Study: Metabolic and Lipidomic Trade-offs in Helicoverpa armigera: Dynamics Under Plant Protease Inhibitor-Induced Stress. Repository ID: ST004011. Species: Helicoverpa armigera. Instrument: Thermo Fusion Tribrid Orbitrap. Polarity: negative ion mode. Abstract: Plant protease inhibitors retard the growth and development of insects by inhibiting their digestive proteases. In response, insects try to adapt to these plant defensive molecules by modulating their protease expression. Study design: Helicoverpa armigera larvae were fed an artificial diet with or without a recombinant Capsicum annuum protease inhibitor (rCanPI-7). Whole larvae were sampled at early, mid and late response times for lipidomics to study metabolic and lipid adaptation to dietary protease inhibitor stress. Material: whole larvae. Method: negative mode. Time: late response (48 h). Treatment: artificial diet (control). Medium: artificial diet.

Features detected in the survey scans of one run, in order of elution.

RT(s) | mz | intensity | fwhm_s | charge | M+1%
50 | 458.3137 | 1.9e4 | 9 | - | -
50 | 460.2930 | 1.7e4 | 11 | - | -
50 | 410.2501 | 1.6e4 | 7 | - | -
50 | 427.2350 | 1.5e4 | 18 | - | -
50 | 421.2455 | 1.5e4 | 7 | - | -
50 | 282.1354 | 1.5e4 | 9 | - | -
50 | 321.1726 | 1.3e4 | 9 | - | -
50 | 372.2398 | 1.3e4 | 7 | - | -
50 | 459.2619 | 1.2e4 | 20 | - | -
51 | 559.3872 | 9.6e4 | 11 | 1 | 25
51 | 329.2481 | 9.4e4 | 20 | - | -
51 | 497.2773 | 8.1e4 | 9 | - | -
51 | 494.3145 | 7.7e4 | 9 | 1 | 23
51 | 447.1356 | 7.7e4 | 11 | - | -
51 | 388.2175 | 7.6e4 | 11 | - | -
51 | 510.2853 | 7.2e4 | 14 | - | -
51 | 603.4139 | 6.5e4 | 9 | 1 | 31
51 | 356.2453 | 6.4e4 | 9 | - | -
51 | 318.1721 | 6.0e4 | 9 | - | -
51 | 497.1578 | 5.3e4 | 11 | - | -
51 | 403.1671 | 4.7e4 | 11 | - | -
51 | 266.1406 | 4.2e4 | 9 | - | -
51 | 702.5192 | 4.1e4 | 7 | 1 | 36
51 | 369.2292 | 3.4e4 | 22 | - | -
51 | 733.5140 | 3.4e4 | 7 | - | -
51 | 461.3135 | 3.3e4 | 9 | - | -
51 | 458.2774 | 3.3e4 | 16 | - | -
51 | 229.1450 | 3.2e4 | 11 | - | -
51 | 385.2245 | 3.1e4 | 14 | - | -
51 | 477.2507 | 3.0e4 | 16 | - | -
51 | 721.4329 | 2.8e4 | 11 | - | -
51 | 502.3402 | 2.7e4 | 7 | - | -
51 | 403.2348 | 2.7e4 | 18 | - | -
51 | 477.2722 | 2.7e4 | 13 | - | -
51 | 509.2983 | 2.6e4 | 9 | - | -
51 | 456.2616 | 2.6e4 | 11 | - | -
51 | 457.2225 | 2.6e4 | 11 | - | -
51 | 601.3984 | 2.5e4 | 7 | - | -
51 | 371.2449 | 2.5e4 | 23 | - | -
51 | 419.2661 | 2.4e4 | 16 | - | -
51 | 270.1718 | 2.2e4 | 20 | - | -
51 | 461.2773 | 2.2e4 | 16 | - | -
51 | 381.2064 | 2.1e4 | 9 | - | -
51 | 386.2017 | 1.9e4 | 9 | - | -
51 | 460.2753 | 1.8e4 | 11 | - | -
51 | 387.2395 | 1.8e4 | 29 | - | -
51 | 409.2719 | 1.7e4 | 9 | - | -
51 | 575.3825 | 1.7e4 | 7 | - | -
51 | 503.2428 | 1.6e4 | 23 | - | -
51 | 495.2622 | 1.4e4 | 7 | - | -
51 | 396.2766 | 1.4e4 | 7 | - | -
51 | 361.1799 | 1.3e4 | 18 | - | -
51 | 439.2471 | 1.3e4 | 16 | - | -
51 | 470.2758 | 1.1e4 | 20 | - | -
53 | 673.4558 | 8.2e4 | 11 | 1 | 39
53 | 542.3717 | 7.3e4 | 9 | 1 | 28
53 | 598.3383 | 7.2e4 | 9 | 1 | 36
53 | 481.1834 | 6.2e4 | 18 | 1 | 22
53 | 330.2247 | 5.9e4 | 13 | - | -
53 | 508.3296 | 5.7e4 | 11 | 1 | 35
53 | 530.3716 | 5.1e4 | 9 | - | -
53 | 631.4456 | 3.7e4 | 9 | - | -
53 | 695.4171 | 3.5e4 | 11 | 1 | 39
53 | 677.4886 | 3.3e4 | 9 | - | -
53 | 373.2240 | 3.2e4 | 20 | - | -
53 | 671.4400 | 3.2e4 | 13 | - | -
53 | 653.4290 | 2.9e4 | 30 | - | -
53 | 605.4300 | 2.3e4 | 9 | - | -
53 | 437.2669 | 2.3e4 | 20 | - | -
53 | 404.2123 | 1.8e4 | 9 | - | -
53 | 411.2398 | 1.8e4 | 20 | - | -
53 | 459.2980 | 1.6e4 | 7 | - | -
53 | 428.2667 | 1.6e4 | 11 | - | -
53 | 519.2830 | 1.3e4 | 13 | - | -
55 | 415.2113 | 8.8e4 | 11 | 1 | 21
55 | 699.4489 | 7.8e4 | 9 | 1 | 62
55 | 663.5085 | 6.5e4 | 7 | 1 | 45
55 | 401.2553 | 6.4e4 | 18 | 1 | 23
55 | 367.2261 | 5.8e4 | 11 | - | -
55 | 357.2290 | 5.5e4 | 36 | - | -
55 | 585.4029 | 5.1e4 | 11 | 1 | 28
55 | 486.3197 | 5.0e4 | 11 | - | -
55 | 311.1877 | 4.9e4 | 13 | 1 | 18
55 | 522.2603 | 4.5e4 | 14 | - | -
55 | 332.2413 | 4.3e4 | 16 | - | -
55 | 329.2141 | 3.9e4 | 14 | - | -
55 | 269.1765 | 3.5e4 | 13 | - | -
55 | 363.1951 | 3.4e4 | 18 | - | -
55 | 353.1976 | 3.4e4 | 22 | - | -
55 | 645.4610 | 3.2e4 | 11 | - | -
55 | 463.2922 | 2.9e4 | 18 | - | -
55 | 985.5051 | 2.9e4 | 13 | 1 | 53
55 | 324.1916 | 2.6e4 | 25 | - | -
55 | 387.1929 | 2.5e4 | 18 | - | -
55 | 1027.6743 | 2.1e4 | 7 | - | -
55 | 395.2559 | 2.1e4 | 16 | - | -
55 | 289.1816 | 2.0e4 | 18 | - | -
55 | 317.2336 | 2.0e4 | 11 | - | -
55 | 565.1456 | 2.0e4 | 13 | - | -
55 | 435.2612 | 2.0e4 | 11 | - | -
